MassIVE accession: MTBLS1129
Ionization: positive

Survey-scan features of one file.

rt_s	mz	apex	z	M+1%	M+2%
135	210.058	4.9e3	-	-	-
136	586.336	1.3e4	2	62	-
136	480.263	7.2e3	2	50	-
136	303.162	3.7e3	-	-	-
136	229.155	1.8e4	-	-	-
136	270.191	9.0e3	-	-	-
136	304.176	4.1e3	1	18	-
136	257.979	5.9e3	-	-	-
137	181.071	1.3e4	-	-	-
137	523.488	5.3e3	-	-	-
137	231.907	5.0e3	-	-	-
137	279.092	6.8e3	-	-	-
137	524.088	3.8e3	-	-	-
137	142.976	2.5e4	-	-	-
137	340.687	7.9e3	2	35	-
137	272.933	7.1e3	-	-	-
137	523.682	6.6e3	-	-	-
137	523.882	6.1e3	-	-	-
137	463.236	5.4e3	3	76	-
137	446.261	4.8e3	-	-	-
138	239.149	7.7e3	-	-	-
138	126.990	5.1e3	-	-	-
138	435.636	4.7e3	-	-	-
138	460.272	4.6e3	-	-	-
138	435.437	4.3e3	-	-	-
138	136.062	1.3e4	-	-	-
138	176.554	4.8e3	-	-	-
138	320.079	4.6e3	-	-	-
138	314.370	4.2e3	-	-	-
138	392.707	7.2e3	2	35	-
138	571.308	7.2e3	1	25	-
138	272.936	6.7e3	-	-	-
138	588.816	6.6e3	-	-	-
138	561.819	5.0e3	-	-	-
138	588.562	4.5e3	2	111	-
138	543.807	3.7e3	-	-	-
138	571.061	8.2e3	2	37	-
138	494.259	7.7e3	-	-	-
138	494.010	7.0e3	2	62	-
138	588.822	6.2e3	-	-	-
138	570.811	5.5e3	-	-	-
138	588.571	5.0e3	2	100	-
138	230.141	4.8e3	-	-	-
138	218.974	4.5e3	-	-	-
138	546.299	4.1e3	-	-	-
138	395.608	3.9e3	-	-	-
138	428.224	3.7e3	3	88	-
139	569.323	5.1e3	-	-	-
139	641.831	3.6e3	2	67	-
139	393.971	6.3e3	-	-	-
139	334.139	5.1e3	-	-	-
139	524.957	4.8e3	-	-	-
139	569.070	4.7e3	2	75	-
139	551.564	4.6e3	-	-	-
139	551.308	4.3e3	2	78	-
139	453.581	3.7e3	-	-	-
139	506.250	3.7e3	3	80	-
139	448.241	3.6e3	-	-	-
140	346.223	1.3e4	-	-	-
140	348.175	1.2e4	1	16	-
140	229.155	1.1e4	-	-	-
140	447.989	3.6e3	2	67	-
140	243.184	2.8e4	2	27	-
140	160.075	9.5e3	-	-	-
140	438.590	7.8e3	3	84	-
140	302.079	5.6e3	-	-	-
140	227.078	2.5e4	1	12	-
140	142.065	2.3e4	-	-	-
140	130.065	2.2e4	-	-	-
140	243.044	1.3e4	-	-	-
140	306.038	1.3e4	1	13	-
140	447.134	1.2e4	-	-	-
140	284.068	8.9e3	-	-	-
140	373.000	8.9e3	1	14	-
140	341.011	6.2e3	-	-	-
140	91.054	5.9e3	-	-	-
140	273.071	4.6e3	-	-	-
140	389.205	4.3e3	-	-	-
140	586.300	4.0e3	2	52	-
140	249.062	3.6e3	-	-	-
140	411.955	3.6e3	2	44	-
141	289.049	2.3e4	1	20	-
141	261.143	1.4e4	-	-	-
141	549.270	5.9e3	-	-	-
141	622.076	4.2e3	2	86	-
141	318.166	5.6e3	-	-	-
141	414.908	1.4e4	3	66	-
141	376.173	4.8e3	-	-	-
141	548.774	4.6e3	-	-	-
142	366.189	8.0e3	3	71	-
142	325.518	7.5e3	-	-	-
142	487.771	4.7e3	-	-	-
142	325.522	6.3e3	-	-	-
142	386.629	1.6e4	2	35	-
142	734.299	1.4e4	1	30	12
142	236.070	5.1e3	-	-	-
143	441.331	1.1e4	1	25	-
143	577.261	1.0e4	-	-	-
143	475.506	2.4e4	-	-	-
143	475.254	2.1e4	2	56	-
